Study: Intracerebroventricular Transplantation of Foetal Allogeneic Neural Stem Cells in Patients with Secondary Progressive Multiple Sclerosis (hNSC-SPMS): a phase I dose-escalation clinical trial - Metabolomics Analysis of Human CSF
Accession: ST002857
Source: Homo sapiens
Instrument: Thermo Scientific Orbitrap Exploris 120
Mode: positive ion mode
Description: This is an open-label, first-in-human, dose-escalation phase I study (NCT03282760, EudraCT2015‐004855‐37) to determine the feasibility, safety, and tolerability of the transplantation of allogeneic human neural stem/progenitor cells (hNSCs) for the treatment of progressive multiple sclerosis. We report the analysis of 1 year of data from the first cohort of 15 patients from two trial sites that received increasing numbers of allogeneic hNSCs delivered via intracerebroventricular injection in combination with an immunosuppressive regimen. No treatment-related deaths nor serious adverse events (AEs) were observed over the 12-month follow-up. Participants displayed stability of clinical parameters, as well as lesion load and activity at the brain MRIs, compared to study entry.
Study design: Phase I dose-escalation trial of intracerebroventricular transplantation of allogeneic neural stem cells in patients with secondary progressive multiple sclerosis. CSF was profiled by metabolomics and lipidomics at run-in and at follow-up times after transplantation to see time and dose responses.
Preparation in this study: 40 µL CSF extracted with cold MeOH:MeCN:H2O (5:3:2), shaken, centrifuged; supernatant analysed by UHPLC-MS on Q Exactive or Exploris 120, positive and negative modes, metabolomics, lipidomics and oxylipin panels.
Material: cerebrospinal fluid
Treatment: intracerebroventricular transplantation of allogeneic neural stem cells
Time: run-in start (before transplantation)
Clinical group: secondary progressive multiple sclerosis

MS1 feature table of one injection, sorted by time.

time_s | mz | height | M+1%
215 | 739.158 | 9.9e4 | -
215 | 363.930 | 9.2e4 | -
215 | 726.531 | 8.9e4 | 60
215 | 719.429 | 5.7e4 | -
215 | 624.848 | 5.4e4 | -
215 | 540.890 | 3.8e5 | 9
215 | 698.500 | 2.2e5 | 53
215 | 667.177 | 1.7e5 | 43
215 | 744.852 | 1.2e5 | -
215 | 906.826 | 1.1e5 | 18
215 | 676.865 | 1.1e5 | -
215 | 785.166 | 9.5e4 | 48
215 | 692.835 | 7.0e4 | -
215 | 789.173 | 6.5e4 | 50
216 | 718.209 | 3.6e5 | 61
216 | 432.918 | 4.9e4 | -
216 | 75.100 | 4.7e4 | -
217 | 85.076 | 6.8e5 | -
217 | 99.055 | 5.8e5 | -
217 | 945.200 | 1.8e5 | -
217 | 163.098 | 1.1e5 | -
217 | 124.087 | 5.4e5 | -
217 | 83.060 | 4.0e5 | -
217 | 87.092 | 3.1e5 | -
218 | 946.200 | 1.7e5 | 87
218 | 686.219 | 1.1e5 | 56
218 | 105.954 | 9.5e4 | -
218 | 692.175 | 8.0e4 | 50
218 | 955.301 | 5.2e4 | -
218 | 704.193 | 7.7e5 | 61
218 | 669.156 | 4.5e5 | 57
218 | 103.956 | 1.7e5 | -
218 | 777.136 | 1.2e5 | 62
218 | 691.175 | 9.6e4 | -
218 | 732.225 | 7.1e4 | -
218 | 733.225 | 6.1e4 | 58
218 | 693.117 | 2.4e5 | 55
218 | 952.304 | 9.7e4 | 96
219 | 688.162 | 1.5e5 | 63
219 | 128.118 | 4.1e5 | -
219 | 87.092 | 3.7e5 | -
219 | 126.103 | 2.8e5 | -
219 | 97.076 | 2.8e5 | -
219 | 762.181 | 2.8e5 | 70
219 | 110.071 | 2.8e5 | -
219 | 101.071 | 2.2e5 | -
219 | 111.092 | 2.1e5 | -
219 | 112.087 | 1.3e5 | -
219 | 153.113 | 1.3e5 | -
219 | 95.061 | 1.2e5 | -
219 | 131.082 | 9.7e4 | -
219 | 138.103 | 8.5e4 | -
219 | 101.035 | 7.9e4 | -
219 | 950.285 | 7.4e4 | 88
219 | 129.066 | 6.4e4 | -
219 | 151.098 | 6.4e4 | -
219 | 165.113 | 6.0e4 | -
219 | 125.107 | 5.9e4 | -
219 | 72.081 | 5.3e4 | -
219 | 84.081 | 4.5e4 | -
220 | 767.136 | 2.2e5 | 57
220 | 110.522 | 5.3e4 | -
220 | 892.232 | 9.8e4 | -
220 | 954.302 | 8.5e4 | -
220 | 951.209 | 8.2e4 | 86
220 | 745.154 | 1.1e5 | -
220 | 747.155 | 5.7e4 | -
220 | 859.129 | 4.8e4 | -
220 | 124.087 | 5.5e5 | -
220 | 310.311 | 5.2e5 | 21
220 | 82.053 | 5.8e4 | -
220 | 114.073 | 5.5e4 | -
221 | 780.194 | 6.7e5 | -
221 | 891.232 | 1.8e5 | -
221 | 808.224 | 9.1e4 | -
221 | 595.155 | 4.6e4 | -
221 | 727.144 | 8.4e4 | 53
221 | 746.154 | 7.6e4 | -
221 | 116.144 | 5.3e4 | -
221 | 645.455 | 1.9e5 | 42
221 | 329.160 | 1.0e5 | -
221 | 229.141 | 6.4e4 | -
221 | 171.149 | 5.9e4 | -
221 | 300.061 | 7.1e4 | -
221 | 760.824 | 5.6e4 | -
222 | 125.071 | 6.5e4 | -
222 | 297.082 | 8.2e5 | -
222 | 429.089 | 4.1e5 | -
222 | 331.284 | 3.8e5 | -
222 | 535.170 | 3.4e5 | -
222 | 889.233 | 3.3e5 | 67
222 | 281.051 | 2.0e5 | -
222 | 299.079 | 1.3e5 | -
222 | 790.247 | 1.0e5 | -
222 | 73.047 | 8.7e4 | -
222 | 355.070 | 8.4e5 | -
222 | 503.108 | 6.2e5 | 40
222 | 725.163 | 4.5e5 | -
222 | 299.062 | 4.2e5 | -
222 | 807.262 | 4.0e5 | 45
